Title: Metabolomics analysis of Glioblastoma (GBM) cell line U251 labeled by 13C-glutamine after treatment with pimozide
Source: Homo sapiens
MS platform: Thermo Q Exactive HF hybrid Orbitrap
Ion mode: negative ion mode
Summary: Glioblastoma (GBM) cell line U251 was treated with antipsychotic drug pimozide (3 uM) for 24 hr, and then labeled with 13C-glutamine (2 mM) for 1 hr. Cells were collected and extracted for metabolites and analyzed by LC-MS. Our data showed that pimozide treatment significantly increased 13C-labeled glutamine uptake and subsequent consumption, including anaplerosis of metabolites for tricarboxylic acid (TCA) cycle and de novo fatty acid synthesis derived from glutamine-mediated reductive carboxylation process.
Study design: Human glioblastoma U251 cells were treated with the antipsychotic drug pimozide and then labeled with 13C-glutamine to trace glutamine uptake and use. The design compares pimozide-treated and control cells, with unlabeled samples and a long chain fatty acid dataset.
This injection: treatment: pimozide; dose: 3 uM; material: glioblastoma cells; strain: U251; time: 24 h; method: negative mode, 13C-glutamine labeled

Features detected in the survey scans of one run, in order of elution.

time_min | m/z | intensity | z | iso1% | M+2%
7.06 | 618.886 | 3.4e5 | - | - | -
7.06 | 820.892 | 2.7e5 | - | - | -
7.06 | 182.977 | 3.8e5 | - | - | -
7.06 | 521.913 | 2.4e5 | - | - | -
7.06 | 305.023 | 2.3e5 | - | - | -
7.07 | 84.991 | 3.2e5 | - | - | -
7.07 | 739.935 | 3.3e5 | - | - | -
7.07 | 657.930 | 2.7e5 | - | - | -
7.07 | 738.888 | 3.6e5 | - | - | -
7.07 | 718.911 | 3.4e5 | - | - | -
7.07 | 814.931 | 2.6e5 | - | - | -
7.08 | 181.976 | 1.0e6 | - | - | -
7.08 | 360.999 | 2.1e5 | - | - | -
7.08 | 725.918 | 3.8e5 | - | - | -
7.08 | 381.018 | 3.6e5 | - | - | -
7.08 | 496.972 | 3.3e5 | - | - | -
7.08 | 468.942 | 4.5e5 | - | - | -
7.08 | 199.034 | 3.1e5 | - | - | -
7.09 | 109.986 | 3.9e5 | - | - | -
7.09 | 752.905 | 7.0e5 | - | - | -
7.09 | 759.912 | 3.8e5 | - | - | -
7.09 | 691.925 | 3.7e5 | - | - | -
7.09 | 131.046 | 2.7e5 | - | - | -
7.09 | 746.941 | 2.6e5 | - | - | -
7.09 | 317.951 | 1.6e6 | - | - | -
7.09 | 245.043 | 1.4e6 | - | - | -
7.09 | 670.900 | 9.4e5 | - | - | -
7.09 | 313.030 | 8.2e5 | - | - | -
7.09 | 400.955 | 6.2e5 | - | - | -
7.09 | 632.902 | 5.4e5 | - | - | -
7.09 | 453.926 | 4.0e5 | 1 | 26 | -
7.09 | 592.946 | 3.3e5 | - | - | -
7.09 | 807.921 | 2.5e5 | - | - | -
7.10 | 481.957 | 1.4e6 | - | - | -
7.10 | 495.972 | 9.6e5 | - | - | -
7.10 | 160.062 | 8.6e5 | - | - | -
7.10 | 182.043 | 7.3e5 | - | - | -
7.10 | 699.935 | 3.3e5 | - | - | -
7.10 | 773.929 | 2.9e5 | - | - | -
7.10 | 800.912 | 2.5e5 | - | - | -
7.10 | 308.099 | 2.4e5 | - | - | -
7.10 | 684.917 | 1.7e6 | - | - | -
7.10 | 413.970 | 1.5e6 | 1 | 31 | -
7.10 | 427.985 | 8.7e5 | - | - | -
7.10 | 332.968 | 8.5e5 | - | - | -
7.10 | 523.000 | 5.8e5 | - | - | -
7.10 | 318.018 | 4.0e5 | - | - | -
7.10 | 848.924 | 3.9e5 | - | - | -
7.10 | 455.014 | 2.6e5 | - | - | -
7.10 | 386.006 | 2.5e5 | - | - | -
7.10 | 650.922 | 2.4e5 | - | - | -
7.10 | 467.941 | 1.2e6 | - | - | -
7.10 | 705.940 | 3.8e5 | - | - | -
7.10 | 632.954 | 2.1e5 | - | - | -
7.10 | 264.980 | 7.8e5 | - | - | -
7.10 | 223.020 | 4.8e5 | - | - | -
7.11 | 550.945 | 3.0e5 | - | - | -
7.11 | 712.949 | 1.3e6 | - | - | -
7.11 | 658.975 | 1.1e6 | - | - | -
7.11 | 373.010 | 9.4e5 | - | - | -
7.11 | 766.920 | 9.2e5 | - | - | -
7.11 | 726.964 | 6.4e5 | - | - | -
7.11 | 250.031 | 6.3e5 | - | - | -
7.11 | 318.952 | 5.9e5 | - | - | -
7.11 | 646.918 | 5.2e5 | - | - | -
7.11 | 482.958 | 4.8e5 | - | - | -
7.11 | 834.907 | 4.3e5 | - | - | -
7.11 | 732.926 | 3.6e5 | - | - | -
7.11 | 794.951 | 3.6e5 | - | - | -
7.11 | 590.987 | 9.1e5 | - | - | -
7.11 | 780.936 | 7.5e5 | - | - | -
7.11 | 862.939 | 3.4e5 | - | - | -
7.11 | 386.940 | 2.9e5 | - | - | -
7.11 | 664.937 | 2.6e5 | - | - | -
7.11 | 376.086 | 2.3e5 | - | - | -
7.11 | 129.005 | 8.3e5 | - | - | -
7.12 | 359.997 | 6.5e5 | - | - | -
7.12 | 603.916 | 3.4e5 | - | - | -
7.12 | 278.996 | 3.3e5 | - | - | -
7.12 | 672.992 | 2.8e5 | - | - | -
7.12 | 700.889 | 2.3e5 | - | - | -
7.12 | 524.958 | 2.4e5 | - | - | -
7.12 | 483.065 | 3.0e5 | - | - | -
7.13 | 465.036 | 2.3e5 | - | - | -
7.13 | 428.987 | 2.3e5 | - | - | -
7.13 | 486.014 | 1.7e6 | 1 | 15 | -
7.13 | 410.061 | 1.4e6 | 1 | 16 | -
7.13 | 554.002 | 7.8e5 | - | - | -
7.13 | 500.030 | 6.8e5 | - | - | -
7.13 | 577.974 | 4.7e5 | - | - | -
7.13 | 432.043 | 3.2e5 | - | - | -
7.14 | 423.044 | 1.5e6 | - | - | -
7.14 | 491.031 | 1.2e6 | - | - | -
7.14 | 350.040 | 6.7e5 | - | - | -
7.14 | 568.018 | 5.0e5 | - | - | -
7.14 | 636.006 | 4.1e5 | - | - | -
7.14 | 621.990 | 4.0e5 | - | - | -
7.14 | 505.047 | 4.0e5 | - | - | -
7.14 | 573.035 | 3.1e5 | - | - | -
7.14 | 641.023 | 2.4e5 | - | - | -
